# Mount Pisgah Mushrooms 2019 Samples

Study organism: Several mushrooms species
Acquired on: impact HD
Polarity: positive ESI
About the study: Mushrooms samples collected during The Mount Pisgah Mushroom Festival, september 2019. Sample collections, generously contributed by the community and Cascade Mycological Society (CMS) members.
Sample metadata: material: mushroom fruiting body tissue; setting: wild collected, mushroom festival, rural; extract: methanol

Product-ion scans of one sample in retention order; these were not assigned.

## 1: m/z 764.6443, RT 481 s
intense: 764.643. moderate: 236.134, 498.375, 502.407. faint: 123.097, 132.964, 133.062, 144.077, 162.092, 176.043, 191.983, 237.132, 365.102, 480.365, 481.366, 484.395, 485.405, 499.380, 500.392, 501.394, 503.408, 504.408, 575.507, 576.505, 594.380, 603.530, 674.545, 761.612, 762.582, 762.617.

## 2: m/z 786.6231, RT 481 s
intense: 184.055, 699.557, 700.561, 786.621. moderate: 701.564, 712.588, 739.430. faint: 122.073, 140.051, 162.026, 163.128, 211.071, 218.058, 339.181, 419.307, 421.323, 439.196, 599.507, 696.520, 697.545, 698.555, 740.424, 783.577, 783.661, 784.601.

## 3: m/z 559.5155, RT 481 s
intense: 559.517. moderate: 557.436. faint: 162.032, 176.010, 184.868, 184.961, 248.072, 265.081, 309.144, 324.030, 499.309, 557.495.

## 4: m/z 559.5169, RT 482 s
intense: 559.516. faint: 138.046, 176.049, 184.961, 341.197, 499.270, 557.316, 557.385, 557.436, 557.491.

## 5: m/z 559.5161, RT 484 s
intense: 559.516. faint: 123.017, 162.035, 169.064, 176.012, 176.044, 179.046, 184.868, 184.959, 218.061, 284.282, 365.107, 499.358, 538.515, 557.395, 557.439, 557.488.

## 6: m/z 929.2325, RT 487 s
intense: 929.233. moderate: 355.060, 356.063. faint: 176.044, 223.045, 281.049, 285.999, 287.001, 299.040, 300.052, 357.061, 359.022, 360.020, 361.019, 371.087, 430.079, 431.077, 432.094, 447.119, 575.503, 643.834, 739.425, 758.601, 894.725, 926.713, 927.505.

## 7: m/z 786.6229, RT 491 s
intense: 184.055, 699.555, 700.559, 786.624. moderate: 437.197, 701.570, 712.587, 713.595, 739.435. faint: 122.070, 124.061, 133.996, 172.014, 175.014, 184.959, 243.050, 248.070, 365.008, 385.175, 483.183, 663.466, 697.538, 725.494, 727.562, 740.438, 741.453, 783.411, 783.679, 783.741, 784.198, 784.726.

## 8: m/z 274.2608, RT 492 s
intense: 274.261. moderate: 256.251. faint: 70.033, 88.048, 89.056, 91.025, 102.063, 105.045, 106.056, 184.960, 203.065, 205.084, 230.124, 230.230, 254.239, 257.253, 272.138.

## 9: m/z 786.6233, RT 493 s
intense: 184.053, 699.556, 700.560, 786.620. moderate: 437.191, 701.567, 712.584, 739.422. faint: 122.070, 176.012, 185.059, 192.988, 248.075, 347.280, 353.005, 397.314, 599.500, 697.532, 713.575, 714.594, 740.432, 783.539, 783.594, 783.650, 783.705, 784.599.

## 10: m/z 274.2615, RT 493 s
intense: 274.262. moderate: 256.249. faint: 105.043, 106.061, 179.065, 218.092, 230.232, 254.232, 257.252.

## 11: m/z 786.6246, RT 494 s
intense: 184.054, 699.555, 700.562, 786.626. moderate: 701.566, 712.583, 713.588, 739.431, 740.440, 783.658, 784.630. faint: 105.042, 133.995, 192.990, 193.065, 197.063, 202.025, 341.202, 383.153, 415.269, 422.338, 438.208, 599.495, 640.494, 683.578, 696.506, 697.541, 699.443, 783.564, 783.757.

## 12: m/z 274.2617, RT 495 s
intense: 274.260. moderate: 256.249. faint: 70.033, 88.048, 102.063, 148.093, 184.959, 204.040, 218.090, 233.116, 254.235, 272.246.

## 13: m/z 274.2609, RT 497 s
intense: 274.261. moderate: 106.059. faint: 88.046, 102.064, 105.039, 117.043, 184.964, 205.053, 212.225, 230.125, 230.231, 254.231, 256.249.

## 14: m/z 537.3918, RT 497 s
intense: 537.391. moderate: 282.267. faint: 176.008, 176.046, 184.958, 233.100, 242.924, 249.094, 256.250, 283.267, 284.255, 284.278, 299.293, 311.290, 346.955, 369.211, 408.780, 499.267, 534.267, 535.331.

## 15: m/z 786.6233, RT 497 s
intense: 184.053, 699.555, 700.557, 786.619. moderate: 537.390, 701.579, 712.587, 713.597, 739.424, 740.436. faint: 86.070, 122.071, 124.063, 175.014, 176.010, 176.046, 184.963, 195.076, 204.042, 205.052, 311.134, 346.960, 347.284, 413.214, 415.268, 437.177, 438.192, 448.371, 558.998, 599.499, 628.487, 696.534, 741.439, 783.403, 784.183, 784.619.

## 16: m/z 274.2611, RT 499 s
intense: 274.261. moderate: 88.048, 106.059, 256.249. faint: 70.033, 80.917, 89.051, 100.047, 102.064, 105.044, 107.059, 184.959, 191.068, 212.216, 254.231.

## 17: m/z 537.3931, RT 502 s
intense: 537.393. faint: 80.917, 82.915, 162.036, 175.017, 176.046, 184.868, 184.961, 206.023, 218.059, 237.096, 239.071, 242.921, 256.249, 281.277, 282.264, 283.100, 283.265, 284.281, 299.295, 311.288, 338.041, 346.954, 365.099, 369.197, 409.229, 499.279, 534.497, 535.273, 535.317.

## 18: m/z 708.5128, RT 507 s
intense: 495.262, 551.325, 552.328, 607.390, 608.393, 663.454, 664.458. moderate: 439.197, 496.266. faint: 176.044, 497.274, 609.392, 665.454, 674.608.

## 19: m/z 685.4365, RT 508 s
intense: 685.436. faint: 683.435.

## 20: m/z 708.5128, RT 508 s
intense: 495.263, 551.327, 552.328, 607.389, 608.396, 663.452, 664.458. moderate: 439.198, 496.265, 609.395. faint: 440.202, 553.331, 665.456.

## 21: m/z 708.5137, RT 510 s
intense: 495.262, 551.326, 552.332, 607.392, 608.393, 663.453, 664.458. moderate: 439.196, 496.267. faint: 440.199, 497.271, 609.395, 665.464.

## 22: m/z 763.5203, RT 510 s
intense: 101.043, 502.411. moderate: 236.132, 498.377, 503.410, 673.538, 760.614. faint: 102.045, 104.080, 144.079, 184.055, 480.364, 484.398, 499.376, 500.391, 761.613.

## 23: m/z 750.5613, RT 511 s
intense: 88.083, 495.263, 551.326, 552.325, 607.393, 608.394, 663.454, 664.456. moderate: 86.068, 439.203, 496.267, 609.393, 685.434, 750.555. faint: 281.122, 346.962, 497.269, 553.341, 665.464, 666.466, 686.439.

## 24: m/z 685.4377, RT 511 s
intense: 685.437. faint: 683.432.

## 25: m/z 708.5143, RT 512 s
intense: 495.263, 551.326, 552.329, 607.391, 608.395, 663.455, 664.457. moderate: 496.266. faint: 439.202, 497.270, 553.333, 609.397, 665.462.

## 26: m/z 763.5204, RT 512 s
intense: 101.043, 502.408. moderate: 498.374. faint: 102.045, 236.136, 480.363, 484.397, 500.392, 503.409, 673.539, 760.612, 761.614.

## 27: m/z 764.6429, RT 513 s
intense: 101.044, 764.643. moderate: 236.134, 498.378, 502.409. faint: 100.086, 102.047, 104.081, 120.942, 144.078, 182.944, 191.985, 234.053, 237.138, 346.965, 356.068, 437.184, 480.365, 481.375, 482.383, 484.391, 499.381, 500.390, 501.395, 503.408, 504.408, 575.503, 607.390, 674.548, 675.547, 761.492, 761.612, 761.697, 762.515, 762.571, 762.630.

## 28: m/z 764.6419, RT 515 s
intense: 764.644. moderate: 101.044, 498.378, 502.407, 503.410. faint: 161.989, 176.010, 184.964, 226.940, 236.134, 295.133, 392.268, 427.204, 480.367, 482.378, 484.394, 485.410, 499.384, 500.391, 575.510, 576.501, 674.541, 675.550, 761.614, 762.623.

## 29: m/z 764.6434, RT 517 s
intense: 764.643. moderate: 101.044, 498.374, 502.409. faint: 95.059, 104.081, 123.020, 144.082, 162.090, 172.013, 176.045, 191.982, 236.133, 237.143, 341.192, 354.052, 357.188, 437.191, 480.364, 484.397, 485.406, 499.384, 500.393, 503.413, 594.381, 603.529, 673.534, 674.541, 687.578, 761.446, 761.616, 762.615.

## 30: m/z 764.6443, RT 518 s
intense: 764.644. moderate: 101.045, 498.373, 502.408. faint: 102.043, 104.083, 144.079, 162.090, 174.029, 175.013, 184.959, 191.982, 223.081, 236.133, 237.138, 248.072, 338.013, 346.957, 368.015, 437.189, 480.370, 484.395, 485.394, 499.378, 500.390, 501.389, 503.409, 575.503, 673.529, 674.546, 761.412, 761.612, 762.566, 762.624.

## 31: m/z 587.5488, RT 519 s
intense: 587.548. faint: 80.917, 123.021, 133.993, 176.048, 184.961, 291.220, 459.325, 585.288, 585.525.

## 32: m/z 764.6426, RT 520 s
intense: 764.643. moderate: 498.374, 502.408. faint: 101.044, 133.056, 133.994, 144.078, 161.992, 176.047, 200.114, 236.131, 248.079, 249.075, 327.038, 346.964, 418.285, 437.197, 480.363, 484.396, 485.400, 499.374, 500.388, 503.414, 559.524, 575.495, 674.542, 761.483, 761.605, 762.567, 762.631.

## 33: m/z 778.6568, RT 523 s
intense: 776.644, 778.660. moderate: 498.376, 514.406. faint: 176.045, 184.958, 236.133, 480.368, 499.378, 515.416, 559.513, 607.385, 641.521, 739.425, 775.624.

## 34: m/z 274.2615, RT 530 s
intense: 274.261. moderate: 256.250. faint: 102.063, 105.043, 106.060, 148.065, 155.063, 179.063, 184.958, 191.069, 193.080, 218.062, 230.122, 254.235.

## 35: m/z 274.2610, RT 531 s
intense: 274.260. moderate: 106.058, 254.233, 256.251. faint: 70.035, 88.049, 102.064, 184.961, 191.064, 204.076, 218.093, 257.254, 272.133.

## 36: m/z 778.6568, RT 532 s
intense: 776.643, 778.656. moderate: 514.405. faint: 184.055, 236.133, 237.137, 480.374, 498.374, 515.411, 641.515, 642.514, 739.437, 740.425.

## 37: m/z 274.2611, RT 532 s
intense: 274.261. moderate: 88.047, 106.059, 184.963, 256.250. faint: 117.045, 176.062, 218.058, 233.109.

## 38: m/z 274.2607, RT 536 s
intense: 274.262. moderate: 256.250. faint: 88.047, 102.064, 105.042, 106.058, 178.065, 184.959, 191.069, 230.121, 232.135, 254.233.

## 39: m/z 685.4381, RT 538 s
intense: 685.436. moderate: 184.961, 683.431. faint: 162.032, 164.006, 176.010, 176.050, 205.045, 338.011, 339.156, 346.960, 683.278, 683.637.

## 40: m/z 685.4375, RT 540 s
intense: 683.436, 685.435. faint: 176.007, 176.048, 184.961, 197.066, 204.043, 282.271, 295.133, 346.966, 365.099, 682.431, 683.533, 683.636.
